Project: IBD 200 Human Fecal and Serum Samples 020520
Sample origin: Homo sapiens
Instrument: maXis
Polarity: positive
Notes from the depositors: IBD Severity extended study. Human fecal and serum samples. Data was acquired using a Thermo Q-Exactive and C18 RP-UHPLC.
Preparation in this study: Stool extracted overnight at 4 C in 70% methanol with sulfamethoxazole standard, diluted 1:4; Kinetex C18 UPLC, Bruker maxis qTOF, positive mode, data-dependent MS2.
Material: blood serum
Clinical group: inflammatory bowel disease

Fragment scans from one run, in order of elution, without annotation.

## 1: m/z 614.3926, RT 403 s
m/z (Th), int
101.100, 47
145.121, 48
147.102, 83
335.185, 63
520.609, 48
541.976, 54
544.332, 65
614.392, 999

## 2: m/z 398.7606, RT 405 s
m/z (Th), int
85.031, 33
86.098, 176
87.102, 40
125.001, 134
163.018, 183
164.017, 31
184.073, 63
194.939, 68
222.027, 34
240.036, 32
262.926, 31
295.157, 37
295.196, 91
313.210, 34
319.195, 999
320.198, 242
321.211, 82
337.207, 939
338.207, 138
341.171, 30
355.221, 106
379.314, 73

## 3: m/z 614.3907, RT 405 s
m/z (Th), int
89.062, 50
133.085, 54
145.125, 83
187.143, 46
193.132, 42
235.154, 53
387.658, 41
429.659, 45
489.286, 47
571.336, 51
575.505, 75
611.887, 86
614.391, 999

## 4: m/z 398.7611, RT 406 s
m/z (Th), int
86.097, 203
125.000, 73
163.017, 190
166.069, 31
181.025, 43
258.040, 37
295.193, 109
313.207, 78
319.196, 956
320.199, 163
321.217, 81
337.207, 999
338.212, 168
339.216, 59
355.214, 55
379.314, 101
380.320, 46

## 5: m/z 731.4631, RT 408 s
m/z (Th), int
184.075, 999
196.037, 54
614.675, 65
641.980, 55
729.470, 54
731.470, 249

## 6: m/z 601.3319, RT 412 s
m/z (Th), int
98.985, 60
155.011, 161
184.077, 46
341.306, 999
342.310, 244
346.345, 35
502.327, 33
570.360, 42

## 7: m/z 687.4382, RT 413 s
m/z (Th), int
103.076, 50
123.043, 67
133.088, 141
184.072, 168
442.846, 52
575.498, 50
603.338, 50
629.956, 60
639.291, 75
643.754, 58
684.420, 73
687.441, 999

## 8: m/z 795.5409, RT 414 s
m/z (Th), int
89.060, 47
146.984, 59
184.075, 812
341.306, 50
458.228, 52
478.329, 102
653.559, 56
654.552, 58
780.550, 69
781.536, 65
782.698, 48
792.466, 55
795.544, 999

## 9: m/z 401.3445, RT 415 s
m/z (Th), int
71.088, 68
85.029, 624
86.098, 212
98.985, 126
110.975, 166
125.001, 219
133.033, 43
144.105, 79
163.017, 364
166.063, 117
181.026, 81
184.077, 102
221.088, 63
222.032, 43
241.107, 56
267.127, 53
275.136, 45
283.270, 81
295.197, 355
296.205, 87
313.212, 118
319.113, 47
319.195, 999
320.197, 136
321.210, 62
331.211, 81
337.207, 939
338.210, 184

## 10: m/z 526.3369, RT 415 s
m/z (Th), int
88.039, 32
155.012, 88
184.044, 35
184.076, 999
185.081, 56
319.195, 44
341.305, 261
342.311, 39
354.300, 55
421.272, 39
426.317, 66
478.325, 44
506.362, 82
507.372, 36
523.364, 34
523.833, 38
524.369, 83
526.341, 477

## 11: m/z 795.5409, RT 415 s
m/z (Th), int
148.106, 72
184.074, 982
185.077, 81
478.326, 86
795.546, 999

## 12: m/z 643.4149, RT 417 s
m/z (Th), int
133.087, 111
184.071, 61
518.291, 50
599.294, 64
641.348, 84
641.387, 76
643.411, 999

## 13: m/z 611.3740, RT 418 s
m/z (Th), int
89.059, 49
104.109, 75
184.074, 242
191.057, 38
297.169, 135
337.203, 47
415.278, 42
479.337, 55
482.297, 40
487.285, 71
506.293, 47
546.341, 51
557.171, 49
562.328, 42
608.042, 39
611.376, 999

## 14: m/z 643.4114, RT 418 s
m/z (Th), int
116.088, 71
450.740, 48
608.326, 48
643.415, 999

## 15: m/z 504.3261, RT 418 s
m/z (Th), int
144.983, 71
159.142, 56
216.134, 52
218.875, 55
236.075, 70
316.991, 55
369.227, 55
461.261, 237
478.331, 86
504.326, 999

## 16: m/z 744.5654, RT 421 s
m/z (Th), int
184.074, 999
314.278, 83
482.346, 56
600.512, 187
601.530, 55
603.533, 473
604.536, 259
605.548, 56

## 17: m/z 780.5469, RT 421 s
m/z (Th), int
86.098, 93
146.983, 527
184.075, 999
185.081, 32
465.240, 45
478.329, 77
575.502, 236
576.512, 53
597.482, 234
598.491, 136
599.500, 80
600.502, 48
721.478, 471
722.480, 173
723.493, 148
724.480, 32
780.552, 692

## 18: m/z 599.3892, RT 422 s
m/z (Th), int
104.107, 122
151.013, 78
557.195, 55
599.390, 999

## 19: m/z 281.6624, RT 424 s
m/z (Th), int
56.968, 48
85.102, 35
86.099, 150
104.109, 656
112.992, 472
116.985, 55
118.923, 115
121.022, 42
125.001, 100
131.004, 68
135.928, 42
136.934, 84
152.893, 32
154.944, 68
162.948, 452
163.019, 64
166.065, 54
180.887, 34
180.958, 138
184.075, 999
185.077, 55
192.958, 171
195.947, 38
198.963, 55
210.970, 143
222.020, 39
226.015, 41
236.985, 44
240.033, 78
240.100, 41
254.994, 53

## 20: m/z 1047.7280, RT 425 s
m/z (Th), int
104.110, 200
105.111, 43
140.070, 30
184.070, 35
487.285, 44
506.360, 40
524.373, 999
525.375, 333
526.387, 49
538.388, 44
546.356, 127
547.364, 80
627.471, 67
780.544, 47
782.598, 39
1047.735, 597

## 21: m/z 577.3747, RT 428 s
m/z (Th), int
521.516, 46
539.580, 59
553.255, 50
575.381, 66
575.506, 70
577.376, 999

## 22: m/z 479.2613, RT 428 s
m/z (Th), int
171.034, 72
174.144, 54
220.954, 51
479.264, 999

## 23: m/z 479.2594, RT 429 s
m/z (Th), int
115.011, 47
319.196, 57
479.264, 999

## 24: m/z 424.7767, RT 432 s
m/z (Th), int
85.031, 61
86.099, 78
87.100, 91
90.980, 65
97.031, 72
162.952, 79
163.016, 115
163.104, 63
219.085, 60
250.113, 68
313.197, 60
319.197, 102
341.198, 66
343.193, 999
344.202, 290
357.235, 87
361.202, 109
369.214, 69
376.775, 58
416.306, 86
417.320, 78
423.250, 68

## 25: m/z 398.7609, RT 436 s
m/z (Th), int
86.098, 126
125.001, 132
162.947, 33
163.016, 141
166.066, 55
184.078, 36
283.268, 33
295.194, 127
313.206, 76
319.196, 999
320.201, 236
321.209, 146
323.195, 44
331.216, 75
337.207, 832
338.210, 244
339.222, 90
341.201, 32
355.216, 55

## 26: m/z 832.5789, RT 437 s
m/z (Th), int
146.984, 133
184.076, 999
185.092, 54
478.330, 199
502.324, 94
506.369, 59
575.503, 193
576.248, 144
576.495, 67
576.534, 68
577.524, 52
627.531, 57
628.556, 48
647.488, 81
648.381, 54
649.516, 443
650.523, 129
651.524, 71
651.571, 62
771.492, 64
773.510, 395
774.511, 157
776.601, 98
780.550, 116
830.562, 166
831.039, 55
832.578, 822

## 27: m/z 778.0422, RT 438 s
m/z (Th), int
71.073, 50
86.097, 104
146.983, 113
184.075, 650
425.786, 54
478.335, 65
491.305, 46
575.512, 50
597.484, 167
721.481, 999
722.480, 303
723.482, 227
724.480, 47
774.557, 128
775.560, 83
776.524, 223
778.041, 148

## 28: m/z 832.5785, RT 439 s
m/z (Th), int
146.983, 206
184.074, 999
185.078, 184
186.078, 66
226.952, 62
478.336, 64
502.329, 123
554.842, 56
575.511, 284
576.508, 127
578.247, 117
627.549, 115
647.505, 58
648.505, 55
649.511, 462
650.514, 150
651.516, 97
771.486, 77
773.510, 409
774.512, 250
776.589, 156
780.553, 110
782.547, 80
830.565, 143
832.577, 582

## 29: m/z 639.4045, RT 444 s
m/z (Th), int
87.045, 11
184.075, 9
297.173, 14
308.118, 9
337.223, 10
365.234, 11
473.272, 10
531.257, 10
639.408, 999

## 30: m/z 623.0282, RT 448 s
m/z (Th), int
184.075, 350
291.939, 41
331.958, 86
351.962, 53
393.971, 94
395.959, 34
413.974, 88
415.977, 77
455.987, 106
457.984, 73
475.993, 137
477.991, 256
478.991, 32
540.006, 627
541.009, 136
558.018, 221
623.032, 999

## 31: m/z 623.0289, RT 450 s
m/z (Th), int
184.075, 191
311.949, 40
331.960, 86
351.961, 53
393.975, 128
413.981, 109
415.972, 119
455.990, 144
475.992, 135
477.990, 278
478.334, 39
540.005, 778
541.012, 58
558.015, 312
623.031, 999

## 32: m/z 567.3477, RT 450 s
m/z (Th), int
286.173, 55
297.160, 68
319.198, 139
328.831, 61
338.216, 104
344.201, 70
358.096, 67
478.329, 128
479.327, 64
567.347, 999

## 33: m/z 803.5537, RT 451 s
m/z (Th), int
184.075, 999
623.511, 63
747.487, 67
748.494, 55
780.540, 64
799.656, 102
800.480, 54
800.659, 100
803.555, 188

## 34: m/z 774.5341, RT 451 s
m/z (Th), int
86.099, 86
104.111, 52
146.985, 112
184.075, 999
185.077, 121
389.303, 42
478.327, 285
479.332, 107
502.323, 136
503.338, 59
504.352, 62
575.501, 110
597.490, 198
627.001, 40
721.483, 364
731.501, 78
771.601, 57
774.534, 75

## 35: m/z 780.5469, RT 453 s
m/z (Th), int
86.097, 41
146.983, 352
184.074, 999
185.079, 38
478.331, 40
575.503, 72
576.505, 36
577.514, 37
597.485, 229
598.490, 106
599.500, 51
721.478, 330
722.479, 129
723.496, 89
780.550, 520

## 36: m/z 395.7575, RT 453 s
m/z (Th), int
86.098, 110
125.002, 99
151.023, 32
161.037, 32
162.947, 35
163.015, 90
177.161, 31
181.027, 47
184.076, 168
271.146, 48
287.126, 33
295.196, 79
296.202, 39
313.207, 89
319.194, 999
320.196, 119
321.209, 42
335.190, 49
337.206, 846
338.208, 61
339.225, 82
339.270, 42
343.194, 116
355.217, 35
393.208, 35

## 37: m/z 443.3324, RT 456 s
m/z (Th), int
80.950, 49
86.100, 58
184.077, 60
319.195, 153
337.205, 85
339.224, 58
443.335, 999

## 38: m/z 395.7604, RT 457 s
m/z (Th), int
86.098, 111
125.001, 76
163.018, 205
184.075, 56
264.268, 58
287.130, 50
295.195, 156
313.208, 102
317.182, 134
319.195, 999
320.200, 95
321.214, 40
331.208, 43
337.205, 750
338.214, 110
339.225, 63
343.196, 79
344.203, 60
355.213, 77
368.185, 41

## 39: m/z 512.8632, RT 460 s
m/z (Th), int
295.189, 36
319.196, 476
320.201, 46
321.213, 146
337.208, 293
338.209, 92
339.221, 133
342.357, 34
357.239, 64
398.766, 149
399.264, 62
399.763, 66
419.251, 62
478.331, 999
479.332, 178
480.346, 48
504.362, 37

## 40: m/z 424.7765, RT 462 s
m/z (Th), int
86.098, 183
95.090, 69
137.061, 44
163.015, 168
181.030, 57
184.072, 79
262.036, 50
266.164, 57
319.197, 86
321.208, 43
323.224, 44
341.182, 80
341.232, 51
343.196, 999
344.201, 303
345.206, 89
361.204, 250
362.204, 72
369.214, 81
385.282, 64
385.789, 56
417.814, 57
423.197, 44
